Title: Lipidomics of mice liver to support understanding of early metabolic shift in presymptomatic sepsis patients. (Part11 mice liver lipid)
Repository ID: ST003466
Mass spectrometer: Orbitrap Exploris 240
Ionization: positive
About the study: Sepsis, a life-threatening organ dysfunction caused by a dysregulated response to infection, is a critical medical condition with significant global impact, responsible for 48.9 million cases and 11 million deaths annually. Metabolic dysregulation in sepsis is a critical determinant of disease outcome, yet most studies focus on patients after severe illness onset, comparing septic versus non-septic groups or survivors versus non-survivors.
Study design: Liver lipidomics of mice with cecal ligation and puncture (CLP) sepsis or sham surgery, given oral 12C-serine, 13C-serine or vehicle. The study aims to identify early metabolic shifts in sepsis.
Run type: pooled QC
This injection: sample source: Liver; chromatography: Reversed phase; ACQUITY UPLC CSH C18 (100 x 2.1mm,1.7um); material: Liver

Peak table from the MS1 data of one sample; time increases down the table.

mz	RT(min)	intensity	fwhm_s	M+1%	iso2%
684.203	14.27	5.5e5	7	-	-
1123.240	14.28	9.4e5	9	-	-
1333.223	14.28	6.7e5	16	-	-
1098.323	14.28	6.3e5	5	-	-
705.504	14.28	3.7e5	5	-	-
1112.340	14.29	2.8e6	4	87	-
778.589	14.29	1.6e6	9	53	-
640.588	14.29	1.4e6	5	50	-
355.070	14.29	1.3e6	4	-	-
645.543	14.29	1.2e6	5	64	-
1084.305	14.29	1.2e6	5	-	-
1280.379	14.29	1.2e6	3	-	-
1099.327	14.29	1.1e6	5	89	66
1158.290	14.29	8.7e5	9	-	-
1140.367	14.29	8.4e5	3	-	-
1178.301	14.29	6.4e5	3	-	-
565.567	14.29	6.0e5	16	-	-
721.595	14.29	6.0e5	3	-	-
661.517	14.29	5.4e5	3	-	-
1042.335	14.29	4.8e5	10	-	-
1269.341	14.29	4.2e5	5	-	-
304.895	14.29	3.0e5	8	-	-
1156.396	14.30	2.9e6	4	107	94
1038.271	14.30	1.4e6	3	83	90
1037.268	14.30	1.3e6	4	-	-
299.062	14.30	1.2e6	4	-	-
1141.367	14.30	1.2e6	3	-	-
671.559	14.30	1.1e6	5	49	-
1155.382	14.30	1.1e6	4	-	-
268.978	14.30	8.6e5	4	-	-
1342.337	14.30	5.3e5	6	77	-
279.093	14.30	4.6e5	3	-	-
278.593	14.30	4.5e5	3	-	-
1354.337	14.30	4.3e5	5	-	-
1161.282	14.30	4.3e5	8	-	-
278.843	14.30	4.0e5	3	-	-
852.250	14.30	3.9e5	7	-	-
1238.318	14.30	3.7e5	9	-	-
804.490	14.30	3.6e5	7	-	-
698.255	14.30	3.4e5	23	-	-
308.026	14.30	3.4e5	4	-	-
1115.515	14.31	2.0e6	4	95	66
666.603	14.31	1.7e6	3	56	25
359.029	14.31	1.2e6	3	-	-
1117.479	14.31	1.1e6	3	-	-
225.043	14.31	4.5e5	3	-	-
716.639	14.31	4.0e5	3	-	-
687.533	14.31	3.7e5	3	-	-
749.548	14.32	3.7e6	3	53	19
1187.358	14.32	2.3e6	3	-	-
772.624	14.32	2.0e6	3	58	-
1186.358	14.32	1.9e6	4	-	-
1012.324	14.32	1.5e6	3	43	-
765.522	14.32	1.2e6	4	61	-
727.567	14.32	1.2e6	3	74	-
786.640	14.32	9.7e5	3	47	-
800.655	14.32	9.5e5	4	-	-
1280.304	14.33	1.4e6	3	119	-
1011.325	14.33	1.3e6	3	-	-
1010.322	14.33	1.3e6	4	-	-
801.659	14.33	8.2e5	4	-	-
1147.264	14.33	7.7e5	6	-	-
1160.286	14.33	5.2e5	9	-	-
638.656	14.33	4.3e5	7	-	-
1143.261	14.33	3.9e5	7	-	-
1478.242	14.34	2.1e6	31	75	63
1354.255	14.34	8.7e5	16	106	91
1337.384	14.34	5.1e5	3	105	89
1371.269	14.34	5.0e5	9	-	-
1355.363	14.36	8.5e5	3	-	-
759.567	14.36	8.2e5	11	-	-
1368.271	14.36	5.2e5	9	-	-
1191.262	14.36	3.4e5	5	-	-
686.585	14.37	3.3e6	4	46	18
707.703	14.37	2.5e6	4	53	19
1318.231	14.37	1.7e6	3	100	51
772.274	14.37	1.5e6	4	-	-
773.275	14.37	1.2e6	4	72	47
693.688	14.37	7.7e5	4	51	-
749.749	14.37	3.6e5	3	-	-
735.734	14.37	3.0e5	4	-	-
738.598	14.37	2.9e5	3	-	-
870.694	14.38	3.7e5	5	-	-
732.581	14.38	3.6e5	3	-	-
656.583	14.38	3.3e5	5	-	-
892.244	14.39	3.7e6	3	88	76
604.603	14.39	3.4e6	5	48	13
695.703	14.39	3.0e6	5	47	15
1476.243	14.39	1.3e6	21	130	-
812.697	14.39	6.4e5	4	45	-
681.688	14.39	5.9e5	4	60	-
1281.371	14.39	4.1e5	4	84	72
692.619	14.39	3.4e5	4	-	-
1372.269	14.39	3.1e5	5	-	-
660.569	14.40	9.0e5	3	50	-
1233.274	14.40	7.9e5	3	-	-
1176.210	14.40	7.5e5	4	106	-
1306.400	14.40	6.0e5	7	118	-
1232.274	14.40	5.4e5	3	-	-
1234.263	14.40	5.1e5	3	-	-
1482.241	14.40	4.8e5	18	-	-
834.680	14.40	4.6e5	3	-	-
991.409	14.40	4.0e5	3	-	-
1180.207	14.40	3.6e5	3	-	-
949.306	14.40	3.0e5	3	-	-
1423.272	14.40	2.9e5	5	-	-
1356.331	14.41	9.0e5	5	-	-
906.260	14.42	3.7e6	3	87	89
1257.437	14.42	1.3e6	3	106	69
1256.436	14.42	9.2e5	3	-	-
1472.339	14.42	8.6e5	33	-	-
1235.329	14.42	3.8e5	3	-	-
1237.322	14.42	3.4e5	4	-	-
1248.337	14.42	3.0e5	3	99	-
760.463	14.42	2.8e5	7	-	-
1262.355	14.43	2.6e6	4	117	-
1475.339	14.43	1.0e6	31	-	-
703.215	14.43	4.9e5	12	-	-
1329.316	14.43	4.7e5	16	-	-
1477.341	14.43	4.2e5	28	-	-
798.591	14.43	3.0e5	9	-	-
1395.399	14.44	4.1e6	3	-	-
1368.605	14.44	3.6e6	4	-	-
1368.166	14.44	3.4e6	3	126	-
1370.559	14.44	3.2e6	3	-	-
1372.161	14.44	3.1e6	4	49	23
1334.347	14.44	2.4e6	3	101	91
1370.665	14.44	1.7e6	3	203	-
359.029	14.44	1.6e6	4	-	-
1394.401	14.44	1.6e6	3	-	-
299.062	14.44	1.4e6	4	-	-
1353.358	14.44	1.4e6	3	-	-
355.070	14.44	1.2e6	4	-	-
203.086	14.44	1.2e6	5	-	-
1100.363	14.44	1.1e6	3	-	-
285.010	14.44	1.1e6	3	-	-
1372.662	14.44	1.0e6	3	151	-
1370.726	14.44	9.7e5	3	-	-
1383.397	14.44	8.3e5	4	66	68
445.120	14.44	7.6e5	5	46	-
342.720	14.44	7.5e5	3	-	-
1112.342	14.44	7.0e5	4	-	-
818.264	14.44	7.0e5	3	54	55
342.470	14.44	5.9e5	3	-	-
1099.361	14.44	5.9e5	4	-	-
1100.215	14.44	5.6e5	6	82	78
1419.389	14.44	5.6e5	3	107	-
1382.394	14.44	5.4e5	5	-	-
1084.305	14.44	5.3e5	5	95	79
342.589	14.44	5.1e5	3	-	-
342.339	14.44	5.0e5	4	-	-
225.043	14.44	4.5e5	3	-	-
1340.341	14.44	4.5e5	3	-	-
1380.361	14.44	4.4e5	3	-	-
951.287	14.44	4.2e5	4	-	-
463.131	14.44	4.0e5	13	-	-
468.389	14.44	3.9e5	25	-	-
372.102	14.44	3.8e5	8	-	-
829.716	14.44	3.3e5	8	75	-
440.358	14.44	2.9e5	12	-	-
1369.212	14.45	4.1e6	3	124	-
1389.308	14.45	3.3e6	3	129	-
1372.204	14.45	3.0e6	3	-	-
1354.362	14.45	1.9e6	4	81	-
1370.099	14.45	1.8e6	4	-	-
1409.409	14.45	1.7e6	5	-	-
1333.346	14.45	1.4e6	4	-	-
268.978	14.45	1.1e6	4	-	-
1372.097	14.45	1.0e6	3	267	-
1370.038	14.45	9.5e5	3	-	-
1126.390	14.45	8.9e5	5	87	103
1113.342	14.45	8.6e5	3	-	-
342.353	14.45	6.6e5	4	-	-
342.103	14.45	6.6e5	4	-	-
342.603	14.45	6.2e5	4	67	-
1422.392	14.45	5.7e5	3	-	-
1438.460	14.45	5.3e5	3	117	-
342.852	14.45	4.9e5	4	-	-
429.089	14.45	4.4e5	3	-	-
342.089	14.45	4.4e5	3	-	-
343.088	14.45	4.1e5	3	-	-
308.026	14.45	4.0e5	4	-	-
342.839	14.45	3.8e5	4	-	-
1099.218	14.45	3.7e5	7	-	-
616.463	14.45	3.6e5	5	-	-
925.271	14.45	3.5e5	20	-	-
344.976	14.45	3.5e5	3	-	-
512.416	14.45	3.4e5	19	-	-
519.139	14.45	3.3e5	6	-	-
242.121	14.45	3.2e5	307	-	-
281.051	14.45	3.1e5	5	-	-
848.516	14.45	2.9e5	12	-	-
776.233	14.46	5.8e5	6	-	-
227.450	14.46	4.2e5	3	-	-
998.289	14.46	4.0e5	7	-	-
759.225	14.46	3.4e5	14	-	-
1063.274	14.46	3.3e5	3	-	-
851.251	14.46	3.2e5	17	-	-
1429.350	14.47	3.4e5	9	-	-
558.421	14.47	3.1e5	7	-	-
999.292	14.49	4.7e5	7	-	-
1423.273	14.49	3.1e5	5	-	-
1473.339	14.50	1.1e6	35	140	-
1431.344	14.51	3.8e5	10	91	-
804.488	14.51	3.3e5	4	-	-
592.676	14.52	2.0e6	4	48	-
1040.245	14.52	5.0e5	4	101	78
1352.433	14.52	3.4e5	4	72	-
1298.284	14.52	2.8e5	18	-	-
1234.362	14.53	1.2e6	3	120	-
1311.305	14.53	5.2e5	8	57	-
569.433	14.53	4.4e5	10	-	-
650.645	14.55	1.6e6	5	64	-
962.321	14.55	8.8e5	4	-	-
963.322	14.55	8.8e5	4	92	45
656.582	14.55	3.3e5	13	-	-
1322.322	14.56	4.1e6	18	130	-
1295.285	14.56	1.0e6	16	80	59
672.626	14.56	9.1e5	3	46	31
723.536	14.56	5.0e5	2	-	-
268.219	14.56	4.9e5	5	-	-
224.128	14.56	4.1e5	24	-	-
1368.284	14.56	4.1e5	8	98	-
1251.232	14.56	3.9e5	10	112	-
1274.253	14.56	3.3e5	9	-	-
203.086	14.57	1.1e6	4	-	-
845.279	14.57	7.7e5	4	60	-
844.277	14.57	6.8e5	4	-	-
1428.375	14.57	5.8e5	4	-	-
1432.369	14.57	4.7e5	8	-	-
1342.278	14.57	4.4e5	6	-	-
624.628	14.57	4.2e5	4	-	-
1403.246	14.57	3.9e5	12	-	-
777.234	14.57	3.6e5	10	-	-
1216.402	14.58	4.3e6	5	-	-
1230.413	14.58	2.4e6	4	106	85
1229.399	14.58	1.2e6	5	-	-
1112.287	14.58	1.1e6	3	76	73
1190.511	14.58	1.0e6	3	-	-
355.070	14.58	9.9e5	3	-	-
1415.375	14.58	9.2e5	15	-	-
1430.379	14.58	8.6e5	3	-	-
1111.291	14.58	8.5e5	3	-	-
1354.334	14.58	8.3e5	5	125	-
628.195	14.58	6.3e5	66	-	-
1174.353	14.58	4.6e5	3	103	98
227.449	14.58	4.2e5	5	-	-
297.598	14.58	4.1e5	3	-	-
759.898	14.58	3.2e5	5	-	-
685.436	14.58	3.1e5	13	-	-
1356.322	14.59	1.9e6	9	119	-
1190.231	14.59	9.0e5	4	-	-
359.028	14.59	7.6e5	3	-	-
1215.385	14.59	7.4e5	4	-	-
554.176	14.59	4.2e5	25	-	-
832.278	14.61	9.0e5	3	-	-
833.279	14.61	8.3e5	4	65	37
550.475	14.61	7.1e5	4	-	-
1072.307	14.61	4.2e5	48	-	-
630.193	14.61	3.0e5	10	-	-
1262.367	14.62	3.0e6	5	106	99
1131.332	14.62	1.4e6	3	71	59
1260.377	14.62	1.3e6	3	109	-
1130.330	14.62	1.1e6	3	-	-
1235.326	14.62	6.3e5	6	97	60
1234.325	14.62	4.6e5	5	-	-
1250.342	14.62	4.4e5	7	-	-
1249.343	14.62	3.1e5	12	-	-
709.517	14.62	2.9e5	15	-	-
662.645	14.63	3.6e5	3	-	-
1084.345	14.64	7.0e5	3	99	107
1074.308	14.64	4.8e5	15	63	-
1380.420	14.64	4.5e5	6	117	-
636.629	14.65	3.3e6	4	43	11
658.611	14.65	2.6e6	4	47	12
618.618	14.65	1.0e6	4	43	-
1060.275	14.65	9.0e5	3	52	-
709.719	14.65	7.3e5	4	60	-
674.585	14.65	3.1e5	3	-	-
723.534	14.65	3.1e5	3	-	-
610.184	14.65	2.9e5	22	-	-
1056.276	14.66	2.5e6	4	92	95
482.405	14.66	4.4e5	30	-	-
512.416	14.66	3.4e5	62	-	-
496.421	14.66	3.1e5	10	-	-
281.052	14.66	3.0e5	4	-	-
1484.441	14.67	3.5e6	4	125	-
1464.328	14.67	2.2e6	4	126	98
1442.168	14.67	2.2e6	4	111	-
1444.640	14.67	2.2e6	4	-	-
1442.642	14.67	1.6e6	3	-	-
1463.326	14.67	1.5e6	4	-	-
1469.424	14.67	1.3e6	4	-	-
1407.362	14.67	1.3e6	3	127	-
1446.638	14.67	1.2e6	5	-	-
288.922	14.67	8.3e5	55	-	-
299.062	14.67	8.3e5	5	-	-
1332.450	14.67	7.5e5	4	58	36
1442.101	14.67	7.4e5	3	140	-
1427.374	14.67	7.0e5	3	134	-
1330.458	14.67	6.7e5	3	82	-
268.978	14.67	5.3e5	4	-	-
285.010	14.67	4.8e5	4	-	-
740.551	14.67	4.7e5	6	-	-
360.975	14.67	3.9e5	3	54	-
361.225	14.67	3.7e5	3	-	-
360.608	14.67	3.6e5	4	-	-
360.859	14.67	3.3e5	3	-	-
361.108	14.67	3.2e5	4	-	-
519.139	14.67	3.2e5	5	-	-
596.224	14.67	3.2e5	6	-	-
514.395	14.67	3.0e5	16	-	-
788.475	14.67	2.9e5	4	-	-
1417.278	14.68	3.1e6	36	110	91
1416.278	14.68	2.2e6	35	-	-
1483.423	14.68	1.0e6	4	-	-
1468.427	14.68	7.2e5	4	-	-
445.120	14.68	6.9e5	5	41	-
1459.418	14.68	6.4e5	3	43	-
438.379	14.68	4.2e5	31	-	-
1456.415	14.68	3.7e5	4	136	-
308.026	14.68	2.9e5	5	-	-
223.064	14.69	5.2e5	35	-	-
1387.288	14.69	5.0e5	4	52	-
1220.342	14.70	4.3e5	15	-	-
879.745	14.70	3.8e5	7	164	-
1416.375	14.71	5.0e5	15	-	-
647.459	14.72	2.9e5	25	-	-
996.309	14.74	8.5e5	4	96	105
1200.410	14.74	6.0e5	4	107	108
1172.377	14.74	4.2e5	3	105	98
1423.273	14.74	3.3e5	12	-	-
966.263	14.75	2.3e6	3	84	82
1065.428	14.75	5.5e5	3	72	48
1064.426	14.75	5.0e5	3	-	-
663.533	14.76	3.3e6	5	47	14
607.566	14.76	2.9e6	3	42	10
1272.128	14.76	2.3e6	3	85	38
684.650	14.76	9.9e5	3	43	-
670.635	14.76	9.1e5	3	41	-
846.293	14.76	7.7e5	3	81	67
1476.341	14.76	6.7e5	35	-	-
715.545	14.76	6.1e5	3	38	-
341.305	14.76	4.8e5	3	-	-
709.528	14.76	3.3e5	3	-	-
1427.445	14.77	3.0e5	4	58	-
698.666	14.77	2.9e5	4	-	-
1308.383	14.78	6.5e5	3	126	-
1489.260	14.78	3.0e5	5	-	-
1486.258	14.79	3.5e5	11	-	-
1210.291	14.82	2.7e6	6	52	-
759.569	14.82	4.9e5	5	-	-
999.296	14.82	4.8e5	5	-	-
1001.291	14.82	3.2e5	9	-	-
926.269	14.82	2.9e5	8	-	-
1368.183	14.83	1.9e6	4	136	-
1304.431	14.83	1.6e6	3	108	103
1424.246	14.83	1.0e6	4	136	-
1263.197	14.83	9.6e5	3	-	-
1159.183	14.83	9.5e5	4	108	103
1284.324	14.83	8.9e5	5	85	50
1249.235	14.83	8.9e5	5	107	-
1303.420	14.83	7.5e5	3	-	-
1289.407	14.83	7.3e5	3	-	-
1297.281	14.83	5.7e5	5	-	-
1487.262	14.83	4.7e5	12	93	-
565.603	14.83	4.6e5	4	-	-
638.692	14.83	4.4e5	4	50	-
908.790	14.83	3.8e5	3	-	-
1234.321	14.83	3.3e5	6	-	-
1322.323	14.84	3.6e6	6	-	-
1290.421	14.84	3.0e6	3	113	-
202.078	14.84	3.0e6	4	-	-
1430.349	14.84	7.4e5	4	67	65
1185.305	14.84	5.3e5	4	80	108
1429.351	14.84	4.7e5	5	-	-
996.309	14.84	4.7e5	3	90	-
1309.304	14.84	4.6e5	7	93	-
1249.362	14.84	4.0e5	3	-	-
1237.322	14.84	3.9e5	7	75	-
1456.439	14.84	3.5e5	7	-	-
1428.351	14.84	3.3e5	4	-	-
716.522	14.84	3.1e5	5	-	-
1458.232	14.86	4.3e6	10	135	-
1327.322	14.86	1.3e6	5	-	-
355.070	14.86	4.1e5	6	-	-
285.010	14.86	3.4e5	5	-	-
723.534	14.86	3.3e5	11	45	-
1204.347	14.87	5.4e5	3	107	-
359.029	14.87	3.9e5	5	-	-
684.614	14.87	3.1e5	15	-	-
1273.264	14.87	3.0e5	4	-	-
1278.332	14.88	2.1e6	4	115	-
1335.396	14.88	9.5e5	3	-	-
1036.341	14.88	7.9e5	4	89	68
916.754	14.88	7.7e5	4	108	-
1334.396	14.88	6.7e5	3	-	-
1482.383	14.88	4.6e5	3	106	97
767.727	14.88	4.2e5	3	103	-
916.254	14.88	3.2e5	3	-	-
